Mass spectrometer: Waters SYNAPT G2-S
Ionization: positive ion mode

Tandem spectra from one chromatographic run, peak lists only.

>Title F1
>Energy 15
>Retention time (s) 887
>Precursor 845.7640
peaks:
1. (845.766,999)
2. (804.097,25)
3. (755.724,46)
4. (633.970,17)
5. (601.972,27)
6. (595.684,26)
7. (593.619,27)
8. (523.008,28)
9. (461.801,40)
10. (418.998,18)
11. (402.997,17)
12. (341.024,26)
13. (221.089,23)
14. (176.878,20)
//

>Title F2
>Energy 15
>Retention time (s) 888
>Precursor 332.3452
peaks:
1. (332.346,999)
2. (242.286,11)
3. (241.279,73)
4. (240.275,416)
5. (92.055,19)
6. (91.050,246)
//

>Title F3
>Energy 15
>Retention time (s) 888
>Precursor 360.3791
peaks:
1. (360.379,999)
2. (325.120,22)
3. (283.836,18)
4. (270.314,19)
5. (269.311,96)
6. (269.302,36)
7. (268.916,29)
8. (268.308,367)
9. (238.225,17)
10. (186.897,49)
11. (177.822,17)
12. (134.095,16)
13. (91.050,159)
14. (74.974,49)
//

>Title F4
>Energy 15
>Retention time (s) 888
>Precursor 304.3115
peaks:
1. (304.310,999)
2. (267.011,72)
3. (260.245,45)
4. (232.927,41)
5. (213.796,90)
6. (213.248,62)
7. (213.242,105)
8. (212.242,475)
9. (182.970,150)
10. (146.095,56)
11. (110.092,31)
12. (102.895,31)
13. (91.052,241)
14. (64.996,46)
//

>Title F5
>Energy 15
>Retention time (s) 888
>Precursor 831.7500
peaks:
1. (831.749,923)
2. (503.140,93)
3. (429.109,126)
4. (416.058,105)
5. (401.006,90)
6. (356.087,265)
7. (355.086,999)
8. (341.035,92)
9. (283.056,119)
10. (281.060,500)
11. (269.002,83)
12. (267.010,131)
13. (221.089,270)
14. (147.067,120)
//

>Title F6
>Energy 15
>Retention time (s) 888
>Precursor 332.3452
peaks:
1. (332.346,999)
2. (241.278,70)
3. (240.275,579)
4. (92.055,15)
5. (91.051,209)
//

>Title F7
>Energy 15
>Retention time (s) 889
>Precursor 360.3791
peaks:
1. (360.380,999)
2. (328.959,14)
3. (293.212,12)
4. (288.840,24)
5. (269.314,68)
6. (268.308,511)
7. (119.084,19)
8. (91.050,236)
9. (79.015,36)
//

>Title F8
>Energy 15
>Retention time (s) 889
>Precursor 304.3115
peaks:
1. (304.312,999)
2. (302.675,93)
3. (280.867,72)
4. (262.191,74)
5. (215.242,44)
6. (213.247,137)
7. (212.239,328)
8. (197.048,37)
9. (192.984,37)
10. (178.966,50)
11. (110.057,48)
12. (93.067,52)
13. (91.050,374)
14. (65.034,91)
//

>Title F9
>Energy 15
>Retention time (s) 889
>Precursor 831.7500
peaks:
1. (831.752,544)
2. (503.137,90)
3. (429.115,84)
4. (415.057,170)
5. (401.005,123)
6. (356.083,199)
7. (355.087,999)
8. (341.033,226)
9. (310.269,83)
10. (282.065,82)
11. (281.068,128)
12. (281.060,472)
13. (267.008,257)
14. (221.091,166)
//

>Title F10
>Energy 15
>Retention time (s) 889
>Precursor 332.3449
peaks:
1. (332.345,999)
2. (243.083,12)
3. (242.282,14)
4. (241.279,100)
5. (240.275,545)
6. (139.057,13)
7. (92.055,21)
8. (91.051,181)
9. (58.060,23)
//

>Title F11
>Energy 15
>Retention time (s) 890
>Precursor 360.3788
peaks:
1. (360.381,999)
2. (348.070,15)
3. (302.297,13)
4. (269.312,80)
5. (269.303,14)
6. (268.308,361)
7. (253.105,19)
8. (238.914,17)
9. (168.086,29)
10. (155.045,20)
11. (99.024,21)
12. (92.054,15)
13. (91.051,207)
14. (63.066,99)
//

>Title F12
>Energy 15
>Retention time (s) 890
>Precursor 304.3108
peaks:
1. (304.309,999)
2. (272.175,33)
3. (270.190,25)
4. (265.030,24)
5. (248.992,15)
6. (213.250,67)
7. (212.240,421)
8. (194.961,16)
9. (156.153,16)
10. (149.096,51)
11. (96.907,35)
12. (91.050,323)
13. (63.949,204)
//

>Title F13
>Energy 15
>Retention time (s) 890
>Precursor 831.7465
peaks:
1. (831.753,389)
2. (831.737,121)
3. (504.139,82)
4. (356.088,208)
5. (356.082,97)
6. (355.085,999)
7. (341.030,243)
8. (282.059,97)
9. (281.060,584)
10. (267.008,203)
11. (222.089,122)
12. (221.092,119)
13. (221.086,134)
14. (73.043,136)
//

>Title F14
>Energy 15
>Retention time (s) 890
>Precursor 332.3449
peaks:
1. (332.345,999)
2. (241.278,68)
3. (241.267,12)
4. (240.275,545)
5. (92.053,12)
6. (91.051,236)
//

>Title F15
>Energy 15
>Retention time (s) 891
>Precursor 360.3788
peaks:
1. (360.379,999)
2. (352.690,31)
3. (271.328,33)
4. (270.311,19)
5. (269.311,122)
6. (268.307,443)
7. (221.742,46)
8. (204.081,23)
9. (167.074,25)
10. (136.108,19)
11. (115.052,27)
12. (92.053,24)
13. (91.052,144)
14. (85.025,102)
//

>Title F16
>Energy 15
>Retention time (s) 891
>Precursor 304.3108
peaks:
1. (304.311,999)
2. (301.190,27)
3. (291.255,79)
4. (278.210,30)
5. (258.112,57)
6. (250.120,28)
7. (249.995,25)
8. (249.094,29)
9. (214.250,27)
10. (213.245,104)
11. (212.241,352)
12. (145.062,36)
13. (124.048,54)
14. (91.050,352)
//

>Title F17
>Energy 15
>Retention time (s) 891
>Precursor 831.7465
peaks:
1. (831.756,462)
2. (831.739,477)
3. (498.160,107)
4. (357.084,173)
5. (356.085,454)
6. (355.085,743)
7. (341.031,206)
8. (282.058,158)
9. (281.060,999)
10. (268.007,117)
11. (267.009,555)
12. (221.091,750)
13. (147.065,178)
14. (73.041,147)
//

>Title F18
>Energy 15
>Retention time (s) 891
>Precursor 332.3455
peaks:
1. (332.345,999)
2. (242.281,13)
3. (241.788,12)
4. (241.278,122)
5. (240.274,390)
6. (118.884,13)
7. (91.050,210)
//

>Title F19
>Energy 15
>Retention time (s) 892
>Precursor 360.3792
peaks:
1. (360.378,999)
2. (335.935,32)
3. (327.980,9)
4. (297.928,16)
5. (270.309,15)
6. (269.317,25)
7. (269.310,50)
8. (268.308,303)
9. (254.250,10)
10. (240.176,21)
11. (235.845,9)
12. (183.079,15)
13. (91.051,140)
14. (65.033,12)
//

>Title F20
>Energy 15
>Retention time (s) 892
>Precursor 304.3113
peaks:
1. (304.311,999)
2. (246.228,40)
3. (244.133,43)
4. (229.057,25)
5. (213.241,41)
6. (212.898,51)
7. (212.241,552)
8. (201.167,41)
9. (192.982,30)
10. (164.978,16)
11. (162.903,40)
12. (156.064,29)
13. (91.050,313)
14. (77.011,24)
//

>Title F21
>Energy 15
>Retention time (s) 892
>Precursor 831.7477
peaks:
1. (831.740,499)
2. (415.057,172)
3. (357.083,204)
4. (356.085,325)
5. (355.084,999)
6. (341.034,178)
7. (282.063,249)
8. (281.060,432)
9. (267.008,229)
10. (222.090,114)
11. (221.092,114)
12. (221.086,132)
13. (207.036,180)
14. (147.067,151)
//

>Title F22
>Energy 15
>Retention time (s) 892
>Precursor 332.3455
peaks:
1. (332.345,999)
2. (241.277,79)
3. (240.275,441)
4. (92.053,9)
5. (91.051,189)
6. (58.060,10)
//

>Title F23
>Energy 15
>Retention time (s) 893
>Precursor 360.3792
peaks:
1. (360.379,999)
2. (343.039,14)
3. (342.028,12)
4. (297.929,20)
5. (269.309,107)
6. (268.714,19)
7. (268.309,274)
8. (254.250,14)
9. (225.094,13)
10. (217.261,15)
11. (194.140,11)
12. (92.053,28)
13. (91.050,185)
14. (58.060,18)
//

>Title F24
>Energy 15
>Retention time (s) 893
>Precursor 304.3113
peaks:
1. (304.311,999)
2. (274.135,53)
3. (265.026,43)
4. (222.942,59)
5. (213.249,111)
6. (212.242,704)
7. (212.235,164)
8. (177.174,39)
9. (149.024,35)
10. (144.010,118)
11. (131.063,31)
12. (92.054,76)
13. (91.050,374)
14. (87.041,42)
//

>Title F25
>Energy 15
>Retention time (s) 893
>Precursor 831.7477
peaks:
1. (831.748,778)
2. (356.087,393)
3. (355.087,999)
4. (355.080,527)
5. (341.036,196)
6. (326.978,167)
7. (282.062,210)
8. (282.056,265)
9. (281.059,990)
10. (268.010,169)
11. (267.007,338)
12. (221.089,593)
13. (207.034,186)
14. (147.066,187)
//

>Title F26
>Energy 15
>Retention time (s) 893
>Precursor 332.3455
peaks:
1. (332.345,999)
2. (283.963,19)
3. (257.178,14)
4. (241.279,109)
5. (240.275,593)
6. (92.054,39)
7. (91.050,181)
//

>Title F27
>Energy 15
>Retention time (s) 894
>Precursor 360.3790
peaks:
1. (360.378,999)
2. (317.119,13)
3. (301.953,27)
4. (275.227,20)
5. (269.310,21)
6. (268.307,362)
7. (254.247,13)
8. (232.021,13)
9. (197.070,14)
10. (144.187,27)
11. (140.107,13)
12. (95.082,15)
13. (91.050,168)
14. (50.981,53)
//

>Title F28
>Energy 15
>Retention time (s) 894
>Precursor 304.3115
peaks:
1. (304.312,999)
2. (289.240,39)
3. (234.226,34)
4. (223.984,38)
5. (222.942,43)
6. (213.242,156)
7. (212.887,37)
8. (212.240,845)
9. (209.012,45)
10. (207.084,83)
11. (129.063,46)
12. (92.055,96)
13. (92.052,95)
14. (91.050,399)
//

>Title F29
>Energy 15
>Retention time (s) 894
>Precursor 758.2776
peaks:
1. (758.276,349)
2. (503.135,251)
3. (429.114,125)
4. (415.057,244)
5. (357.085,136)
6. (341.035,295)
7. (283.060,160)
8. (282.058,212)
9. (281.061,999)
10. (267.008,169)
11. (221.091,411)
12. (207.034,134)
13. (147.065,180)
14. (128.096,232)
//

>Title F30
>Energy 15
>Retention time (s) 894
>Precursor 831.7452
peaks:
1. (831.754,327)
2. (831.739,215)
3. (429.115,104)
4. (415.060,114)
5. (357.085,160)
6. (356.085,249)
7. (355.084,999)
8. (341.030,157)
9. (326.978,95)
10. (281.060,672)
11. (267.008,97)
12. (221.088,302)
13. (147.067,113)
14. (73.042,89)
//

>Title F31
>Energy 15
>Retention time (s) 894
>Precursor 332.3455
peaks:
1. (332.345,999)
2. (241.279,46)
3. (241.273,36)
4. (240.275,469)
5. (210.949,11)
6. (92.055,21)
7. (91.050,276)
//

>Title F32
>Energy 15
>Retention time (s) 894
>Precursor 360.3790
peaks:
1. (360.378,999)
2. (327.980,16)
3. (270.313,15)
4. (269.313,110)
5. (269.171,15)
6. (268.955,30)
7. (268.308,545)
8. (249.240,29)
9. (242.171,17)
10. (229.971,18)
11. (195.097,19)
12. (92.054,47)
13. (91.051,202)
//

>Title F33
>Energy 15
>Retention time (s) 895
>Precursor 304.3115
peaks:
1. (304.312,999)
2. (289.235,58)
3. (268.984,33)
4. (267.007,31)
5. (266.031,38)
6. (225.128,54)
7. (213.248,61)
8. (213.239,106)
9. (212.241,919)
10. (131.087,33)
11. (119.057,48)
12. (97.068,187)
13. (92.055,145)
14. (91.050,563)
//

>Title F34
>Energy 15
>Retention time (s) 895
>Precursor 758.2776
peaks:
1. (758.277,236)
2. (430.113,170)
3. (429.108,150)
4. (415.056,116)
5. (355.087,150)
6. (342.033,235)
7. (341.032,389)
8. (283.056,156)
9. (282.060,234)
10. (281.061,999)
11. (221.090,158)
12. (207.035,141)
13. (147.066,135)
14. (73.042,155)
//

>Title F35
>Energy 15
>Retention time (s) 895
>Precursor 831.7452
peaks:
1. (831.749,582)
2. (503.138,87)
3. (415.057,83)
4. (357.084,173)
5. (356.090,268)
6. (355.086,999)
7. (341.032,189)
8. (326.979,88)
9. (283.055,115)
10. (281.061,629)
11. (222.090,81)
12. (221.089,386)
13. (207.038,211)
14. (147.065,269)
//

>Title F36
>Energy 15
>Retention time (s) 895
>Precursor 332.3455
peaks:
1. (332.346,999)
2. (326.860,12)
3. (322.984,12)
4. (242.284,19)
5. (241.277,127)
6. (240.275,474)
7. (130.067,12)
8. (129.848,13)
9. (92.054,10)
10. (91.051,244)
11. (60.907,17)
12. (50.929,14)
//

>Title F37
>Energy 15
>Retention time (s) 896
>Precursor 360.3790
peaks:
1. (360.379,999)
2. (340.340,16)
3. (331.726,38)
4. (326.817,10)
5. (310.975,12)
6. (271.319,18)
7. (269.312,71)
8. (268.309,294)
9. (268.196,13)
10. (252.236,11)
11. (114.088,14)
12. (97.072,32)
13. (92.054,16)
14. (91.050,171)
//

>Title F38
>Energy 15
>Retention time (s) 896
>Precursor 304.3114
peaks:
1. (304.312,999)
2. (297.970,36)
3. (285.351,54)
4. (259.286,86)
5. (250.793,26)
6. (238.161,29)
7. (237.136,50)
8. (213.241,89)
9. (212.244,266)
10. (212.239,158)
11. (195.095,35)
12. (191.001,28)
13. (91.051,288)
14. (63.899,206)
//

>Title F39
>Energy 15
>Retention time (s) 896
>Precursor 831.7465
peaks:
1. (831.750,655)
2. (429.112,100)
3. (415.058,150)
4. (401.004,297)
5. (357.083,156)
6. (356.088,349)
7. (355.085,999)
8. (341.033,179)
9. (326.980,105)
10. (281.060,831)
11. (267.008,262)
12. (221.089,533)
13. (207.036,151)
14. (147.066,222)
//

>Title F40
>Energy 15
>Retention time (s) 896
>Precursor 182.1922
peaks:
1. (166.103,111)
2. (143.254,51)
3. (140.080,142)
4. (91.570,623)
5. (91.529,999)
6. (75.615,55)
7. (74.416,49)
8. (58.297,475)
//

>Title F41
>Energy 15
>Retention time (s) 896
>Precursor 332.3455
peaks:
1. (332.346,999)
2. (241.277,69)
3. (240.274,390)
4. (92.055,21)
5. (91.050,165)
6. (65.036,11)
//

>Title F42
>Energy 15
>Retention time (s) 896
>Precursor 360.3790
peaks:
1. (360.379,999)
2. (311.222,10)
3. (294.164,19)
4. (269.314,24)
5. (269.308,17)
6. (268.308,471)
7. (223.151,10)
8. (140.135,11)
9. (136.116,22)
10. (92.053,43)
11. (91.051,105)
12. (91.048,29)
13. (88.964,25)
//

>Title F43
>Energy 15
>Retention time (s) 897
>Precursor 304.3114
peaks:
1. (304.310,999)
2. (286.200,23)
3. (277.849,56)
4. (250.977,29)
5. (247.147,31)
6. (242.749,25)
7. (214.243,21)
8. (213.246,43)
9. (212.242,498)
10. (205.018,28)
11. (204.140,28)
12. (178.966,24)
13. (92.055,27)
14. (91.050,109)
//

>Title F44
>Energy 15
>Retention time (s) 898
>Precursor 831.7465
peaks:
1. (831.753,153)
2. (831.741,381)
3. (415.054,143)
4. (356.088,280)
5. (355.085,999)
6. (341.030,142)
7. (326.980,180)
8. (281.060,911)
9. (267.008,320)
10. (222.090,123)
11. (221.091,262)
12. (221.086,283)
13. (147.065,187)
14. (73.043,165)
//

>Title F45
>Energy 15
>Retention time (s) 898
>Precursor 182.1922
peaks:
1. (182.193,793)
2. (156.068,326)
3. (141.051,999)
4. (137.107,413)
5. (122.978,478)
6. (110.067,781)
//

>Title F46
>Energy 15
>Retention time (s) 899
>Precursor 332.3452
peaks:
1. (332.345,999)
2. (241.278,90)
3. (240.275,495)
4. (145.932,10)
5. (92.054,27)
6. (91.050,229)
7. (65.034,10)
//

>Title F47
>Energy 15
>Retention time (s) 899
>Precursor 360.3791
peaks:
1. (360.379,999)
2. (314.148,17)
3. (290.221,15)
4. (274.115,27)
5. (272.168,16)
6. (269.311,87)
7. (268.309,683)
8. (268.205,17)
9. (267.842,21)
10. (199.813,18)
11. (195.088,27)
12. (96.899,22)
13. (91.050,220)
14. (69.029,24)
//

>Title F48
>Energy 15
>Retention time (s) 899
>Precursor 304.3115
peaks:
1. (304.311,999)
2. (265.027,61)
3. (249.996,27)
4. (241.152,67)
5. (230.251,24)
6. (213.243,76)
7. (212.241,471)
8. (193.984,21)
9. (188.145,34)
10. (156.066,34)
11. (115.851,41)
12. (91.050,247)
13. (58.063,41)
14. (58.060,42)
//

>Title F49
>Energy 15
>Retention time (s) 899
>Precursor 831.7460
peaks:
1. (831.737,497)
2. (429.111,235)
3. (415.056,225)
4. (357.081,244)
5. (356.085,359)
6. (355.084,999)
7. (341.034,420)
8. (282.067,146)
9. (282.058,130)
10. (281.060,695)
11. (222.087,161)
12. (221.088,559)
13. (147.065,175)
14. (53.003,127)
//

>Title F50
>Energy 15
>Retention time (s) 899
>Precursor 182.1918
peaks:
1. (165.107,699)
2. (164.145,549)
3. (153.135,999)
4. (142.120,444)
5. (121.955,400)
6. (114.044,396)
//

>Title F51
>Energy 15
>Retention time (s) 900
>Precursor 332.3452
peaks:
1. (332.345,999)
2. (242.283,26)
3. (241.278,71)
4. (240.275,537)
5. (92.053,21)
6. (91.051,208)
//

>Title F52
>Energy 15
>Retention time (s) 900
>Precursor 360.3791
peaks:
1. (360.378,999)
2. (327.983,9)
3. (303.146,9)
4. (269.309,52)
5. (268.699,9)
6. (268.307,302)
7. (228.069,11)
8. (195.091,20)
9. (194.098,8)
10. (187.019,16)
11. (144.071,10)
12. (139.047,15)
13. (92.053,16)
14. (91.051,129)
//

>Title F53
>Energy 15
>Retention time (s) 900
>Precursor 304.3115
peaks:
1. (304.312,999)
2. (268.988,43)
3. (234.194,35)
4. (217.096,32)
5. (213.250,41)
6. (213.239,47)
7. (212.240,430)
8. (195.071,52)
9. (192.076,22)
10. (179.001,22)
11. (145.099,21)
12. (92.056,122)
13. (91.051,362)
14. (84.076,31)
//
